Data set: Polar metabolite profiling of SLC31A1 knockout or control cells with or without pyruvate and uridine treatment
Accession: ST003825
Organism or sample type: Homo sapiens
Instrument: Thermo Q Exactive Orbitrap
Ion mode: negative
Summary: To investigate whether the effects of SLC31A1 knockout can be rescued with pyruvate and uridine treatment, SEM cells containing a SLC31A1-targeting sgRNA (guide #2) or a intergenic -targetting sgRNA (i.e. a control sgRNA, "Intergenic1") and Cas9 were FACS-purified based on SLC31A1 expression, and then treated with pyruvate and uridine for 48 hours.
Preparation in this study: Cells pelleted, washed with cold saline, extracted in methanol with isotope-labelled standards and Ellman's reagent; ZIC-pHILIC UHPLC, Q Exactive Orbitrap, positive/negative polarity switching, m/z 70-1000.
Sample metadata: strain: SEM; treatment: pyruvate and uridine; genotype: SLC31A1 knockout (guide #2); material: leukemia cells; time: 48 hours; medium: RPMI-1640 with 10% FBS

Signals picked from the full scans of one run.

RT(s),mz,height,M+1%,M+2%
163,102.002,1.2e5,-,-
163,522.082,1.2e5,-,-
163,415.008,1.2e5,12,-
163,199.991,1.0e5,-,-
163,309.019,9.3e4,-,-
163,187.098,9.1e4,-,-
163,112.004,8.2e4,-,-
163,176.028,7.9e4,-,-
163,95.025,7.2e4,-,-
164,178.984,4.9e5,-,-
164,148.988,4.2e5,-,-
164,339.030,3.9e5,-,-
164,257.981,3.2e5,-,-
164,179.056,3.0e5,-,-
164,407.002,2.7e5,18,-
164,112.988,2.0e5,-,-
164,221.022,1.9e5,-,-
164,132.929,1.2e5,-,-
164,222.971,1.1e5,-,-
164,347.035,1.1e5,-,-
164,173.119,1.1e5,-,-
164,178.925,9.3e4,-,-
164,272.063,7.5e4,-,-
164,99.045,7.2e4,-,-
166,121.029,1.1e6,-,-
166,87.009,4.9e5,-,-
166,181.062,2.5e5,-,-
166,199.025,1.0e5,-,-
166,222.015,8.0e4,-,-
167,397.947,5.5e5,-,-
167,399.057,7.7e4,-,-
167,100.040,1.1e6,-,-
167,98.025,2.1e5,-,-
167,130.051,1.4e5,-,-
167,153.992,1.1e5,-,-
167,135.015,9.5e4,-,-
167,219.041,8.2e4,-,-
169,116.035,3.4e5,-,-
169,135.051,1.8e5,-,-
169,185.112,1.1e5,-,-
169,147.066,9.3e4,-,-
169,174.041,8.6e4,-,-
169,86.025,8.2e4,-,-
169,204.051,8.1e4,-,-
169,119.035,7.7e4,-,-
170,366.971,8.1e5,-,-
170,490.881,5.9e5,20,27
170,136.040,1.6e5,-,-
170,442.933,1.6e5,-,-
170,148.945,1.6e5,-,-
170,398.951,1.3e5,-,-
170,141.019,1.1e5,-,-
170,399.943,8.9e4,-,-
172,253.047,1.6e5,-,-
172,368.967,8.2e4,-,-
172,209.057,4.1e5,-,-
172,224.986,1.2e5,-,-
172,139.051,1.1e5,-,-
172,121.003,1.0e5,-,-
172,168.030,9.0e4,-,-
172,183.984,8.2e4,-,-
173,146.025,1.0e5,-,-
173,194.988,9.2e4,-,-
175,378.988,5.6e5,-,-
175,179.000,4.4e5,-,-
175,321.966,2.2e5,-,-
175,151.993,2.1e5,-,-
175,179.046,1.8e5,-,-
175,173.018,1.3e5,-,-
175,177.997,1.1e5,-,-
175,223.025,1.0e5,-,-
175,213.982,1.0e5,-,-
175,137.998,9.6e4,-,-
175,209.003,9.0e4,-,-
176,413.965,8.2e4,-,-
176,128.035,8.7e5,-,-
176,320.973,3.4e5,-,-
176,174.997,1.4e5,-,-
176,176.028,1.1e5,-,-
176,114.020,1.0e5,-,-
176,126.020,1.0e5,-,-
176,153.959,9.3e4,-,-
176,212.974,8.9e4,-,-
176,400.948,7.6e4,-,-
176,257.050,7.2e4,-,-
178,290.979,6.1e5,-,-
178,257.030,3.9e5,-,-
178,448.920,2.5e5,-,-
178,204.981,1.7e5,-,-
178,204.977,1.6e5,-,-
178,287.997,1.5e5,-,-
178,94.996,1.2e5,-,-
178,287.041,1.0e5,-,-
178,480.891,8.6e4,-,-
178,182.976,7.2e4,-,-
179,461.908,4.8e5,-,-
179,186.004,3.3e5,-,-
179,148.024,2.5e5,-,-
179,106.996,1.9e5,-,-
179,201.982,1.2e5,-,-
179,130.023,9.8e4,-,-
179,275.014,8.4e4,-,-
179,240.997,8.2e4,-,-
181,412.956,5.6e5,-,-
181,124.991,1.4e6,-,-
181,151.964,8.2e5,-,-
181,130.931,1.8e5,-,-
181,140.012,1.4e5,-,-
181,93.035,1.1e5,-,-
181,140.971,1.0e5,-,-
181,464.893,7.8e4,-,-
182,166.999,4.3e5,-,-
182,216.933,3.3e5,-,-
182,255.062,1.8e5,-,-
182,186.965,1.4e5,-,-
182,337.980,1.1e5,-,-
182,301.996,9.8e4,-,-
182,233.155,7.9e4,-,-
184,122.995,6.0e5,-,-
184,426.962,4.5e5,-,-
184,152.983,2.1e5,-,-
184,178.928,1.7e5,-,-
184,125.024,1.4e5,-,-
184,177.997,1.4e5,-,-
184,291.983,1.0e5,-,-
184,72.993,9.1e4,-,-
184,194.006,8.6e4,-,-
185,404.930,1.0e5,-,-
185,396.998,9.1e5,15,-
185,256.046,5.6e5,-,-
185,876.869,4.1e5,-,-
185,886.859,2.9e5,-,-
185,383.966,2.6e5,-,-
185,178.982,2.6e5,-,-
185,552.934,1.8e5,-,-
185,174.997,1.6e5,-,-
185,857.889,1.4e5,-,-
185,165.041,1.2e5,-,-
185,325.020,1.2e5,-,-
185,230.962,1.1e5,-,-
185,187.948,9.1e4,-,-
187,392.986,2.6e5,-,-
187,194.011,1.4e6,-,-
187,854.889,1.4e6,41,28
187,135.030,1.3e6,-,-
187,89.024,1.3e6,-,-
187,117.019,1.0e6,-,-
187,161.009,7.4e5,-,-
187,426.913,5.4e5,-,-
187,169.014,4.2e5,-,-
187,71.014,3.5e5,-,-
187,141.955,2.7e5,-,-
187,153.989,2.6e5,-,-
187,171.030,2.5e5,-,-
187,199.961,1.4e5,-,-
187,242.013,1.3e5,-,-
187,96.999,1.3e5,-,-
187,672.911,1.1e5,-,-
187,108.975,1.1e5,-,-
187,230.986,9.3e4,-,-
188,427.164,1.5e5,-,-
188,340.954,9.3e5,-,-
188,148.987,2.9e5,-,-
188,462.901,2.4e5,-,-
188,166.985,1.9e5,-,-
188,162.993,1.6e5,-,-
188,185.028,1.4e5,-,-
190,152.971,1.1e6,-,-
190,154.015,5.2e5,-,-
190,106.996,4.0e5,-,-
190,200.956,3.5e5,-,-
190,187.960,3.0e5,-,-
190,179.056,2.3e5,-,-
190,125.997,2.2e5,-,-
190,276.980,2.2e5,-,-
190,118.030,2.2e5,-,-
190,431.934,2.0e5,-,-
190,115.076,1.9e5,-,-
190,127.968,1.8e5,-,-
190,293.953,1.8e5,-,-
190,308.960,1.4e5,-,-
190,227.202,1.0e5,-,-
190,229.035,8.3e4,-,-
191,295.964,1.5e5,-,-
191,322.981,4.5e5,17,-
191,88.004,3.6e5,-,-
191,275.988,3.5e5,-,-
191,145.014,3.3e5,-,-
191,179.992,2.8e5,-,-
191,149.991,2.5e5,-,-
191,262.961,9.8e4,-,-
192,380.010,4.1e5,-,-
192,333.013,3.2e5,-,-
192,426.710,1.8e5,-,-
193,426.968,9.0e5,-,-
193,426.907,7.6e5,-,-
193,136.004,4.6e5,-,-
193,229.954,4.3e5,-,-
193,121.983,4.0e5,-,-
193,184.970,4.0e5,-,-
193,106.736,2.5e5,-,-
193,148.946,1.7e5,-,-
193,299.041,1.5e5,-,-
193,263.955,1.4e5,-,-
194,167.989,1.1e6,-,-
194,87.885,5.1e5,-,-
195,268.046,3.5e5,-,-
196,155.963,4.9e5,-,-
197,394.763,4.9e5,-,-
197,151.993,3.2e5,-,-
199,185.961,1.3e6,-,-
199,106.996,1.3e6,-,-
199,87.884,1.1e6,-,-
199,136.994,1.1e6,-,-
199,220.019,1.0e6,-,-
199,73.029,9.5e5,-,-
199,150.986,8.3e5,-,-
199,195.004,7.7e5,-,-
199,153.007,6.8e5,-,-
199,133.994,4.4e5,-,-
199,521.967,2.8e5,-,-
200,153.988,7.9e5,-,-
200,114.968,6.2e5,-,-
200,168.966,4.5e5,-,-
200,87.996,3.8e5,-,-
201,430.930,7.2e5,-,-
202,520.963,8.4e5,-,-
202,812.924,7.0e5,-,-
202,383.950,6.6e5,-,-
202,310.978,5.3e5,-,-
202,416.947,4.6e5,-,-
202,228.997,4.1e5,-,-
202,275.013,3.3e5,-,-
203,170.958,1.0e6,-,-
203,824.911,1.0e6,-,-
203,302.966,5.2e5,-,-
204,395.049,8.3e5,-,-
205,152.983,1.2e6,-,-
205,215.988,7.0e5,-,-
205,261.973,6.6e5,-,-
206,307.003,1.5e6,-,-
206,123.009,1.4e6,-,-
206,108.004,8.7e5,-,-
207,205.974,1.2e6,-,-
207,175.982,7.9e5,-,-
207,139.023,7.7e5,-,-
209,291.957,1.5e6,-,-
209,259.970,1.4e6,-,-
209,243.985,9.7e5,-,-
209,188.984,9.1e5,-,-
209,168.046,7.0e5,-,-
210,302.015,8.1e5,-,-
210,242.005,5.3e5,-,-
212,306.956,1.1e6,-,-
212,230.947,1.1e6,-,-
212,197.481,1.0e6,-,-
212,173.007,9.8e5,-,-
212,87.996,9.2e5,-,-
212,212.018,8.5e5,-,-
213,257.937,1.1e6,-,-
213,260.013,5.1e5,-,-
213,618.958,1.5e6,-,-
213,261.958,1.1e6,-,-
213,339.961,1.1e6,-,-
215,184.023,1.0e6,-,-
215,78.906,7.8e5,-,-
216,294.961,1.4e6,-,-
216,310.978,9.9e5,-,-
218,293.967,1.2e6,-,-
218,167.988,8.1e5,-,-
219,416.947,9.1e5,-,-
219,197.977,1.3e6,-,-
219,185.961,1.0e6,-,-
219,255.233,6.8e5,-,-
219,177.002,6.0e5,-,-
221,128.964,1.3e6,-,-
221,394.880,1.3e6,-,-
221,87.996,1.1e6,-,-
222,136.994,7.8e5,-,-
223,302.015,6.1e5,-,-
224,823.916,1.4e6,-,-
224,201.002,1.4e6,-,-
225,198.014,1.3e6,-,-
225,206.990,1.1e6,-,-
225,141.985,1.1e6,-,-
225,138.942,8.6e5,-,-
225,176.984,7.4e5,-,-
227,215.988,1.5e6,-,-
227,170.958,1.1e6,-,-
227,122.007,1.0e6,-,-
227,307.128,7.3e5,-,-
228,243.989,1.4e6,-,-
228,305.978,1.3e6,-,-
231,147.015,1.3e6,-,-
232,246.985,6.9e5,-,-
233,80.965,8.9e5,-,-
234,200.984,1.5e6,-,-
235,394.883,1.5e6,-,-
236,189.979,1.5e6,-,-
236,255.233,8.2e5,-,-
237,140.990,1.5e6,-,-
237,138.942,1.2e6,-,-
238,243.985,1.4e6,-,-
238,173.007,1.4e6,-,-
238,140.051,1.1e6,-,-
240,80.965,1.2e6,-,-
240,275.012,7.8e5,-,-
241,142.963,1.5e6,-,-
241,139.029,1.1e6,-,-
243,156.001,1.4e6,-,-
243,302.015,1.2e6,-,-
243,258.873,1.1e6,-,-
243,151.994,1.1e6,-,-
243,244.008,8.5e5,-,-
244,197.006,1.2e6,-,-
244,286.971,1.1e6,-,-
244,76.748,1.0e6,-,-
246,394.743,1.1e6,-,-
246,379.008,9.0e5,-,-
246,80.980,7.6e5,-,-
247,429.936,1.2e6,-,-
247,155.966,1.1e6,-,-
249,170.992,1.2e6,-,-
249,247.977,1.1e6,-,-
251,260.013,9.8e5,-,-
252,305.979,1.3e6,-,-
252,228.997,1.2e6,-,-
253,379.008,1.1e6,-,-
253,76.748,9.3e5,-,-
255,310.978,1.4e6,-,-
256,429.935,7.6e5,-,-
256,173.007,1.5e6,-,-
258,138.968,1.3e6,-,-
259,246.985,1.4e6,-,-
259,175.025,1.3e6,-,-
259,227.011,9.7e5,-,-
261,140.051,1.2e6,-,-
262,88.107,1.4e6,-,-
262,244.007,1.3e6,-,-
264,230.994,1.2e6,-,-
265,243.989,1.5e6,-,-
267,302.015,1.6e6,-,-
267,197.006,1.3e6,-,-
268,201.997,1.3e6,-,-
268,228.997,1.3e6,-,-
270,175.982,1.5e6,-,-
270,139.029,1.3e6,-,-
271,228.008,1.5e6,-,-
271,306.840,1.2e6,-,-
274,275.013,1.1e6,-,-
274,156.001,1.3e6,-,-
274,157.011,1.1e6,-,-
275,303.957,8.1e5,-,-
277,307.128,1.3e6,-,-
277,154.048,1.3e6,-,-
277,76.748,1.0e6,-,-
277,302.015,9.9e5,-,-
278,260.013,1.2e6,-,-
278,258.872,7.4e5,-,-
280,258.033,1.3e6,-,-
280,140.051,1.3e6,-,-
281,229.962,1.2e6,-,-
281,153.946,1.2e6,-,-
284,138.968,1.4e6,-,-
289,306.840,1.2e6,-,-
289,302.015,1.3e6,-,-
290,228.997,1.3e6,-,-
290,138.942,8.8e5,-,-
293,246.985,1.4e6,-,-
293,139.029,1.2e6,-,-
295,243.989,1.4e6,-,-
295,310.977,1.3e6,-,-
296,263.991,1.5e6,-,-
296,206.990,1.5e6,-,-
298,200.983,1.5e6,-,-
298,197.006,1.5e6,-,-
299,306.841,1.1e6,-,-
302,78.906,1.4e6,-,-
302,428.935,1.3e6,-,-
304,234.970,1.5e6,-,-
305,303.957,9.9e5,-,-
305,176.984,1.5e6,-,-
305,227.012,1.0e6,-,-
307,194.011,1.4e6,-,-
308,147.015,1.1e6,-,-
308,197.006,9.8e5,-,-
310,243.989,1.3e6,-,-
310,153.946,1.1e6,-,-
312,188.984,1.5e6,-,-
312,76.748,1.0e6,-,-
314,150.002,1.4e6,-,-
314,154.048,9.7e5,-,-
314,178.988,9.5e5,-,-
314,138.943,9.0e5,-,-
314,278.997,7.7e5,-,-
315,229.962,9.4e5,-,-
315,156.996,1.3e6,-,-
315,233.976,8.9e5,-,-
317,307.015,1.4e6,-,-
317,241.974,1.4e6,-,-
